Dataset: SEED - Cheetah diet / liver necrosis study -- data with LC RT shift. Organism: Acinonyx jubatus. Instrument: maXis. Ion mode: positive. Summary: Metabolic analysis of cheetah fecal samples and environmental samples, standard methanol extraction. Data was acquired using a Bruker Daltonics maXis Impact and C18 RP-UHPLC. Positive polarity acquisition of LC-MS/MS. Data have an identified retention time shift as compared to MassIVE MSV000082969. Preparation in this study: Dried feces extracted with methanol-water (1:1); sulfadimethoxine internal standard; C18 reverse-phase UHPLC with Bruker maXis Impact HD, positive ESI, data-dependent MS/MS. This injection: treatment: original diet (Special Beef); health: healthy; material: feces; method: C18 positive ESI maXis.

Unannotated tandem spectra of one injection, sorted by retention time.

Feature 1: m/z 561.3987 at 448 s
{"masses": [561.400],
 "heights": [100]}

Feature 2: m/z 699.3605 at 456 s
{"masses": [699.360],
 "heights": [100]}

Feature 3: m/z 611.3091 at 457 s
{"masses": [147.047, 472.320, 609.387, 611.306],
 "heights": [2, 2, 2, 100]}

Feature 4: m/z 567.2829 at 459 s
{"masses": [567.282, 567.460],
 "heights": [100, 2]}

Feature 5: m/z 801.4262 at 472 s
{"masses": [335.250, 801.428],
 "heights": [5, 100]}

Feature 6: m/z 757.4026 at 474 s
{"masses": [757.400],
 "heights": [100]}

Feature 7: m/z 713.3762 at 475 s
{"masses": [697.174, 713.377],
 "heights": [3, 100]}

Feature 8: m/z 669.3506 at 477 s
{"masses": [191.076, 223.093, 669.347],
 "heights": [2, 2, 100]}

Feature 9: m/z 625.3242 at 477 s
{"masses": [331.954, 393.969, 415.973, 475.997, 477.994, 540.008, 558.017, 622.030, 623.032, 625.325],
 "heights": [2, 4, 3, 3, 4, 15, 4, 100, 24, 17]}

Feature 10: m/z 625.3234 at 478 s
{"masses": [331.955, 393.973, 455.989, 475.996, 477.990, 540.006, 541.007, 558.017, 622.029, 623.032, 625.324],
 "heights": [2, 3, 3, 2, 4, 12, 3, 5, 100, 27, 12]}

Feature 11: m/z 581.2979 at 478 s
{"masses": [184.888, 496.325, 581.298],
 "heights": [2, 2, 100]}

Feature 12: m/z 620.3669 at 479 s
{"masses": [125.993, 147.048, 269.940, 287.945, 289.944, 290.929, 291.945, 329.959, 331.955, 333.951, 351.962, 353.955, 373.964, 391.976, 393.971, 395.963, 411.985, 413.981, 415.974, 455.988, 457.979, 475.997, 477.990, 478.987, 540.007, 541.003, 558.017, 559.019],
 "heights": [5, 5, 7, 4, 8, 5, 6, 4, 16, 4, 8, 6, 5, 6, 23, 7, 6, 20, 13, 25, 5, 27, 40, 4, 100, 14, 29, 5]}

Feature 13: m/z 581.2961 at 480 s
{"masses": [191.068, 577.878, 578.661, 581.298],
 "heights": [2, 3, 2, 100]}

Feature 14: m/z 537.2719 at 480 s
{"masses": [537.271],
 "heights": [100]}

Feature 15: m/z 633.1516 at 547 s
{"masses": [184.888, 223.063, 253.145, 287.005, 355.071, 356.073, 357.069, 633.151],
 "heights": [9, 5, 4, 4, 8, 4, 15, 100]}

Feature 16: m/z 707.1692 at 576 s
{"masses": [107.965, 123.043, 137.055, 184.892, 284.825, 355.088, 357.071, 361.035, 705.520, 707.168],
 "heights": [3, 4, 3, 6, 3, 2, 7, 3, 2, 100]}

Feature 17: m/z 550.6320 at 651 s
{"masses": [123.043, 137.057, 181.086, 193.013, 193.082, 194.015, 209.079, 223.097, 267.114, 279.122, 293.176, 295.155, 298.341, 305.139, 306.141, 318.792, 323.149, 353.191, 363.788, 377.155, 381.801, 383.204, 408.788, 489.279, 547.351, 547.385, 550.630],
 "heights": [2, 3, 3, 8, 2, 2, 2, 3, 2, 1, 2, 2, 2, 10, 4, 4, 3, 2, 2, 2, 2, 2, 2, 2, 2, 2, 100]}

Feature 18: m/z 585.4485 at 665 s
{"masses": [90.977, 123.042, 158.967, 165.055, 179.067, 184.889, 197.075, 210.083, 223.093, 233.027, 237.107, 251.091, 251.131, 267.121, 529.388, 530.390, 582.370, 583.262, 583.298, 583.367, 585.448],
 "heights": [4, 7, 4, 3, 7, 4, 3, 3, 3, 3, 4, 3, 4, 4, 4, 4, 12, 5, 4, 3, 100]}

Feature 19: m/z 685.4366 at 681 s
{"masses": [123.043, 685.437],
 "heights": [1, 100]}

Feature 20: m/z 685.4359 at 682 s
{"masses": [685.436],
 "heights": [100]}

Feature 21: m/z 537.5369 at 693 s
{"masses": [162.997, 193.082, 195.065, 281.297, 282.279, 283.280, 284.288, 299.305, 300.308, 318.796, 535.321, 537.536],
 "heights": [3, 2, 2, 24, 100, 22, 3, 17, 4, 2, 3, 3]}

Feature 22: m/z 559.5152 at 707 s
{"masses": [80.950, 90.978, 107.969, 137.057, 147.004, 156.983, 158.964, 163.000, 164.080, 179.068, 181.084, 197.072, 216.926, 218.925, 226.952, 251.128, 286.992, 295.143, 324.157, 351.182, 557.411, 557.496, 559.518],
 "heights": [4, 9, 3, 3, 3, 4, 22, 5, 3, 5, 4, 3, 5, 6, 9, 3, 3, 3, 3, 3, 6, 4, 100]}

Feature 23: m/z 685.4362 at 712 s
{"masses": [107.968, 135.002, 158.964, 175.036, 183.065, 209.079, 216.924, 226.951, 295.115, 311.148, 343.156, 683.439, 683.636, 685.436],
 "heights": [3, 3, 8, 7, 3, 5, 7, 13, 3, 4, 4, 6, 5, 100]}

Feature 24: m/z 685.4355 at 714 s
{"masses": [90.977, 123.041, 158.967, 175.035, 193.080, 216.921, 226.951, 231.065, 237.114, 243.947, 265.109, 295.155, 329.159, 417.124, 683.332, 683.435, 683.617, 685.437],
 "heights": [7, 5, 10, 4, 5, 6, 9, 4, 8, 3, 3, 3, 3, 3, 3, 11, 5, 100]}

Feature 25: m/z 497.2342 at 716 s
{"masses": [90.977, 123.040, 158.964, 163.073, 179.067, 181.083, 191.067, 193.083, 207.098, 221.118, 226.950, 235.131, 251.125, 265.098, 279.125, 307.156, 494.318, 494.570, 495.236, 495.298, 495.572, 497.238],
 "heights": [45, 7, 100, 9, 7, 14, 5, 6, 8, 11, 34, 9, 5, 6, 5, 6, 12, 18, 10, 7, 7, 6]}

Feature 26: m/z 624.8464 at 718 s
{"masses": [80.949, 90.977, 158.965, 197.081, 216.922, 226.952, 237.111, 294.939, 295.154, 331.956, 337.162, 393.976, 455.987, 475.989, 477.988, 540.008, 541.015, 558.018, 621.418, 622.030, 623.034],
 "heights": [2, 5, 9, 3, 6, 9, 2, 2, 2, 4, 2, 3, 3, 5, 7, 8, 4, 3, 3, 100, 19]}

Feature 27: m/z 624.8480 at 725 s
{"masses": [158.963, 216.923, 226.953, 351.962, 393.968, 413.975, 455.986, 477.990, 540.008, 541.012, 558.020, 622.029, 623.032],
 "heights": [2, 13, 8, 2, 2, 2, 3, 6, 9, 3, 5, 100, 22]}

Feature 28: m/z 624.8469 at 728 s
{"masses": [158.963, 216.922, 218.921, 226.952, 393.966, 415.972, 455.983, 475.993, 477.988, 540.004, 558.015, 622.028, 623.033],
 "heights": [4, 7, 3, 12, 3, 3, 2, 4, 5, 11, 6, 100, 18]}

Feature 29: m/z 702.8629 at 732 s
{"masses": [90.978, 158.964, 226.952, 227.956, 294.939, 362.926, 430.912],
 "heights": [9, 28, 100, 3, 5, 12, 5]}

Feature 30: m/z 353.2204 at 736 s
{"masses": [124.088, 147.089, 148.086, 149.092, 230.139, 231.141, 254.137],
 "heights": [18, 4, 46, 7, 100, 16, 6]}
